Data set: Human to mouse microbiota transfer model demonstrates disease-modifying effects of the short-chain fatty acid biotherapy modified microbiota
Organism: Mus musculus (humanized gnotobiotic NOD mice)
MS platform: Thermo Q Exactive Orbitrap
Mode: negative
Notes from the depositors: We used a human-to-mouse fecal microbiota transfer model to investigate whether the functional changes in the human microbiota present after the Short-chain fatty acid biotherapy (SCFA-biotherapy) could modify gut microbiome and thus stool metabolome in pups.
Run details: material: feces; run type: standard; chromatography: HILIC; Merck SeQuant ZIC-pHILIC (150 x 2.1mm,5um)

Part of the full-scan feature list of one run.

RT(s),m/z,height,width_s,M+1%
302,409.1345,2.5e5,5,-
302,117.0920,2.4e5,8,-
302,201.1130,2.4e5,6,-
303,194.0798,8.8e5,5,-
303,181.0505,4.4e5,16,-
303,519.1877,3.9e5,5,-
303,300.0440,3.5e5,14,-
303,406.2956,3.4e5,13,-
303,159.1024,3.0e5,6,-
303,243.1595,3.0e5,3,-
303,516.3288,2.4e5,35,-
303,201.0766,2.4e5,6,-
303,714.4746,2.3e5,7,-
304,371.2182,6.4e5,20,24
304,320.0124,3.8e5,13,-
304,226.1642,3.2e5,13,-
304,197.0318,2.6e5,28,-
305,340.0363,2.8e5,13,-
306,111.0450,1.1e7,21,-
307,122.9675,6.9e5,127,-
307,185.1056,2.7e5,20,-
308,294.9034,5.1e5,24,-
309,112.0484,8.8e5,20,-
309,400.8673,3.6e5,14,-
310,137.0132,4.5e5,12,-
310,139.0283,3.5e5,22,-
311,196.0283,4.0e6,24,-
311,253.0224,3.8e5,6,-
311,91.0214,3.1e5,5,-
312,188.9392,1.1e6,99,-
312,137.0155,3.2e5,12,-
312,162.9599,4.9e5,99,-
312,137.0352,4.6e5,20,-
313,228.9316,9.0e5,99,-
314,137.0243,4.8e7,27,-
316,93.0343,8.2e5,25,9
316,166.9572,5.5e5,126,-
316,96.9697,3.8e5,76,-
317,160.8968,5.8e5,24,-
318,138.0276,4.0e6,27,-
318,116.9070,1.1e6,25,-
319,94.9805,1.8e6,16,-
319,224.8941,3.0e5,22,-
319,184.0767,2.6e5,23,-
320,202.1069,7.3e5,22,-
321,118.9040,1.1e6,24,-
321,162.8938,5.5e5,22,-
321,202.0616,4.6e5,16,-
321,120.9011,4.3e5,20,-
321,103.0399,3.5e5,27,-
321,222.8971,2.8e5,19,-
322,253.0719,4.7e5,4,-
322,137.0420,3.9e5,15,-
323,202.0872,9.9e7,25,13
323,158.0973,9.3e5,26,-
323,253.0936,6.3e5,11,15
323,116.0503,4.4e5,25,-
323,483.2464,2.5e5,17,-
323,137.0042,2.4e5,12,-
323,316.0460,8.5e5,40,22
323,461.2654,4.5e5,20,-
323,180.0336,3.3e5,17,-
325,224.0690,6.4e5,26,25
326,202.0716,7.5e5,20,-
326,256.0585,2.5e5,28,-
327,253.0779,5.9e5,39,-
328,253.0864,3.7e5,5,-
328,202.1127,3.1e5,17,-
330,253.0501,1.1e8,36,17
330,115.0763,6.1e6,38,-
330,320.1712,3.9e6,38,-
330,507.1078,1.6e6,29,39
330,275.0325,2.5e5,35,-
331,91.0219,5.7e6,15,-
331,214.1811,1.4e6,34,-
331,160.0977,6.8e5,37,-
332,258.1708,1.8e6,36,16
334,255.0561,2.1e6,34,-
334,404.1532,6.9e5,40,31
334,116.0796,5.1e5,37,-
334,276.1813,3.8e5,33,-
334,253.0223,8.3e5,28,-
334,321.1745,6.4e5,34,-
334,202.1130,2.7e5,5,-
335,253.0862,4.7e5,12,-
335,202.0557,3.8e5,5,-
335,204.0873,2.9e5,32,-
337,253.0286,7.3e5,21,-
337,92.0215,4.6e5,16,-
338,101.0606,6.3e5,28,-
338,261.0877,2.7e5,30,-
340,221.0310,1.1e6,29,-
341,115.0399,4.8e6,34,-
341,253.1003,3.8e5,4,-
344,202.1278,2.6e5,29,-
346,116.0433,3.2e5,30,-
347,91.0219,1.2e7,28,3
347,178.0508,4.0e6,23,10
348,92.0215,6.5e5,12,9
350,147.0662,6.9e5,28,-
357,93.0188,3.3e5,7,-
359,320.1039,2.7e5,58,-
368,106.0409,9.1e5,4,-
369,334.8960,4.9e5,55,-
369,312.9142,2.7e5,63,-
370,184.9678,6.9e5,99,-
373,400.8674,3.6e5,57,-
375,140.9781,3.0e5,84,-
376,206.9497,5.2e5,98,-
382,121.0658,1.5e6,11,9
382,165.0556,7.5e5,11,-
387,192.0665,5.6e6,11,11
387,111.0450,1.6e6,9,8
389,172.0978,4.0e6,11,10
389,130.0872,2.7e5,10,-
390,164.0352,5.6e5,33,-
391,226.1643,2.6e5,38,-
396,202.0872,4.9e7,11,13
396,158.0974,6.2e5,10,-
397,108.0216,2.4e5,27,-
398,101.0606,7.1e5,11,9
398,114.9362,5.0e5,46,-
398,202.1182,2.7e5,7,-
398,202.0514,2.5e5,10,-
399,123.0087,6.8e5,32,-
400,141.0192,3.1e6,32,-
400,109.0294,1.9e6,32,7
402,535.2889,4.2e5,43,-
403,514.3243,5.9e6,63,27
403,740.4946,1.6e6,29,-
403,348.0925,2.9e5,11,-
403,225.1607,1.8e6,61,-
403,677.4959,1.2e6,42,50
403,133.0392,3.1e5,7,-
403,249.0879,2.3e5,6,-
404,178.0508,1.9e7,5,9
404,451.3284,3.7e6,38,26
404,261.0877,1.5e6,6,17
404,739.4971,1.1e6,58,-
404,101.0606,5.0e5,15,-
404,134.0611,4.1e5,5,-
404,443.1677,3.3e5,5,-
405,121.0294,6.3e7,6,8
405,149.0276,5.4e7,6,6
405,115.0763,4.0e7,6,7
405,320.1712,2.9e7,6,16
405,148.0628,1.8e7,7,7
405,258.1708,1.2e7,6,14
405,214.1811,8.8e6,6,14
405,264.1100,6.3e6,7,12
405,160.0977,4.6e6,6,9
405,579.3492,3.8e6,5,32
405,221.0310,3.5e6,6,7
405,204.0874,3.2e6,6,10
405,147.0662,3.2e6,6,-
405,108.0454,2.2e6,7,8
405,466.2414,7.3e5,5,45
405,585.2884,6.9e5,5,31
405,504.2707,6.9e5,7,33
405,374.2540,5.4e5,5,-
405,523.2879,4.2e5,5,36
405,125.0429,3.9e5,6,-
405,307.0486,3.5e5,5,-
405,96.9696,3.5e5,37,-
405,199.0586,2.6e5,8,-
405,155.0689,2.5e5,9,-
405,177.0767,2.5e5,6,-
406,201.1243,1.1e7,9,11
406,487.3051,3.8e6,10,30
406,404.1533,2.8e6,7,16
406,188.0351,2.8e6,6,12
406,276.1814,2.6e6,6,12
406,513.3287,1.5e6,53,-
406,713.4732,1.0e6,13,39
406,838.5280,8.3e5,5,49
406,663.3319,7.7e5,6,32
406,237.1242,7.7e5,34,13
406,256.2362,4.5e5,36,-
406,199.0973,3.9e5,6,-
406,385.2342,3.6e5,15,29
406,342.1528,3.1e5,7,-
406,653.4595,2.7e5,5,47
406,922.5088,2.5e5,5,-
407,649.7821,1.8e6,18,19
407,144.0453,9.9e5,6,9
407,129.0557,5.4e5,11,-
407,121.0330,4.1e5,6,-
407,116.9344,3.3e5,44,-
407,294.1792,2.9e5,102,-
407,426.2856,2.5e5,33,-
408,133.0869,8.1e5,9,-
408,203.0824,3.8e5,18,-
409,223.0382,2.3e5,11,-
410,741.4965,6.4e5,19,26
411,164.0476,3.1e5,14,-
412,223.0610,2.8e7,15,12
413,121.0406,5.3e6,9,8
416,245.0928,2.2e7,19,14
417,267.0749,1.3e6,15,14
417,307.0676,5.1e5,14,17
